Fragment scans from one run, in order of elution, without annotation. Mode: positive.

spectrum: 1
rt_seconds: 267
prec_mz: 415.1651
mz: [153.0228, 191.0378, 197.0496, 209.0501, 210.0525, 227.0596, 228.0629, 245.0698, 246.0744, 263.0801, 264.0876, 415.1669]
abundance: [0.067, 0.080, 0.049, 0.260, 0.044, 0.920, 0.075, 1.000, 0.122, 0.509, 0.077, 0.060]

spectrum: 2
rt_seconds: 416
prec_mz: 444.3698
mz: [93.0690, 95.0842, 99.0437, 105.0695, 107.0863, 109.0999, 119.0847, 121.1014, 123.1171, 133.1013, 135.1165, 137.1311, 147.1181, 149.1293, 151.1135, 153.0903, 161.1335, 165.1288, 189.1647, 245.2256, 263.2375, 307.2637, 308.2672, 309.2712, 323.2613, 324.2623, 325.2744, 444.3682]
abundance: [0.038, 0.094, 0.189, 0.046, 0.044, 0.090, 0.038, 0.053, 0.073, 0.119, 0.066, 0.036, 0.088, 0.053, 0.035, 0.044, 0.034, 0.055, 0.034, 0.210, 0.123, 1.000, 0.279, 0.042, 0.042, 0.046, 0.144, 0.444]

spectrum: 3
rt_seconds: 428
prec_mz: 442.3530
mz: [95.0859, 99.0429, 107.0855, 109.0999, 135.1152, 153.1264, 155.1100, 197.1535, 243.2136, 261.2219, 307.2585, 323.2585, 324.2618, 325.2687, 371.1749, 415.1946, 442.3527]
abundance: [0.028, 0.032, 0.040, 0.043, 0.064, 0.140, 0.027, 0.061, 0.027, 0.032, 0.033, 1.000, 0.242, 0.064, 0.031, 0.041, 0.216]

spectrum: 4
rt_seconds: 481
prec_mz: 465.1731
mz: [383.1559, 385.2917, 386.2966, 401.1711, 419.1763, 420.1802, 437.1849]
abundance: [0.101, 1.000, 0.252, 0.045, 0.141, 0.055, 0.047]

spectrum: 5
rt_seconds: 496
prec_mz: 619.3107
mz: [499.3595, 539.3529, 617.3612, 619.3090]
abundance: [0.132, 0.038, 0.034, 1.000]

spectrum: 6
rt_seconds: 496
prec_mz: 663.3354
mz: [543.3878, 561.4009, 663.3369]
abundance: [0.055, 0.026, 1.000]

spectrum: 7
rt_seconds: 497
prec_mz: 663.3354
mz: [543.3837, 563.3916, 663.3358]
abundance: [0.064, 0.049, 1.000]

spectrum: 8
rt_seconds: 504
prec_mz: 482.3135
mz: [227.2007, 244.0830, 283.2639, 284.2647, 402.3552, 482.3091]
abundance: [0.130, 0.068, 1.000, 0.311, 0.045, 0.048]

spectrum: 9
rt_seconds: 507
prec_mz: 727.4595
mz: [727.4604]
abundance: [1.000]

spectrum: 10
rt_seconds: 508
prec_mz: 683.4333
mz: [605.4221, 683.4340]
abundance: [0.032, 1.000]

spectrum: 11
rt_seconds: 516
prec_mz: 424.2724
mz: [309.2767, 324.3264, 325.3215, 385.1800, 424.2711]
abundance: [0.155, 1.000, 0.023, 0.073, 0.047]

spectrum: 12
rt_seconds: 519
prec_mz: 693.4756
mz: [133.0832, 693.4765]
abundance: [0.007, 1.000]

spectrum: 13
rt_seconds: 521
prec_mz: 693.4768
mz: [693.0906, 693.4758]
abundance: [0.011, 1.000]

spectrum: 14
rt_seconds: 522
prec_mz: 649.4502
mz: [649.4514]
abundance: [1.000]

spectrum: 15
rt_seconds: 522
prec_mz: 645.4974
mz: [133.0861, 169.1940, 177.1122, 178.1162, 221.1369, 257.2450, 627.4671]
abundance: [1.000, 0.583, 0.987, 0.284, 0.219, 0.267, 0.277]

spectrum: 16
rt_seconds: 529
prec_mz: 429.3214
mz: [311.2949, 312.2986, 324.3287, 429.3214]
abundance: [0.139, 0.029, 0.006, 1.000]

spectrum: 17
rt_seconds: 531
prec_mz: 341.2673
mz: [283.2682, 341.2671]
abundance: [0.020, 1.000]

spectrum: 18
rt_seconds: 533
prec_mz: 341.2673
mz: [341.2673]
abundance: [1.000]

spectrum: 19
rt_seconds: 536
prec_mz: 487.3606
mz: [311.2949, 487.3620]
abundance: [0.121, 1.000]

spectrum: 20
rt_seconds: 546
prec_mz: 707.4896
mz: [707.4906]
abundance: [1.000]

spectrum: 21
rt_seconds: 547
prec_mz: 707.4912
mz: [707.4907]
abundance: [1.000]

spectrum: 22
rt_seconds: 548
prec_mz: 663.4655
mz: [663.4655]
abundance: [1.000]

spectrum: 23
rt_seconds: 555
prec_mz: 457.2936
mz: [308.3000, 337.3136, 338.3154, 339.3295, 457.2937]
abundance: [0.062, 0.094, 0.045, 0.041, 1.000]

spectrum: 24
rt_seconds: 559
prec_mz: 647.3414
mz: [527.3892, 567.3929, 647.3411]
abundance: [0.037, 0.033, 1.000]

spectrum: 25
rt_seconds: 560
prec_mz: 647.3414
mz: [527.3932, 528.4028, 647.3417]
abundance: [0.051, 0.034, 1.000]

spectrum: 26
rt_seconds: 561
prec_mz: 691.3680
mz: [571.4186, 691.3677]
abundance: [0.069, 1.000]

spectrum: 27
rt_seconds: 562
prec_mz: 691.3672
mz: [571.4174, 691.3664]
abundance: [0.070, 1.000]

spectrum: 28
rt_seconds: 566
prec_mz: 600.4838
mz: [125.0967, 215.1287, 216.1313, 217.1328, 311.2943, 312.2992, 313.3023, 600.4835]
abundance: [0.044, 0.923, 0.128, 0.027, 1.000, 0.230, 0.046, 0.261]

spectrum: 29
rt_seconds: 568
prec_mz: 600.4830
mz: [125.0950, 215.1279, 216.1319, 311.2957, 312.2975, 600.4834]
abundance: [0.030, 0.915, 0.146, 1.000, 0.288, 0.219]

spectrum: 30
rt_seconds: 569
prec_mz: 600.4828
mz: [215.1276, 216.1308, 311.2943, 312.2977, 313.2989, 600.4791]
abundance: [0.721, 0.171, 1.000, 0.182, 0.052, 0.266]

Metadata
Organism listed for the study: Homo sapiens
MS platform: maXis
Preparation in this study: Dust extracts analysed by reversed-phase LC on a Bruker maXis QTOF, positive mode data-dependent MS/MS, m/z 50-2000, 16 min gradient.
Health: no asthma
Material: child mattress dust
Study: Mattress Dust
Keywords: asthma
Repository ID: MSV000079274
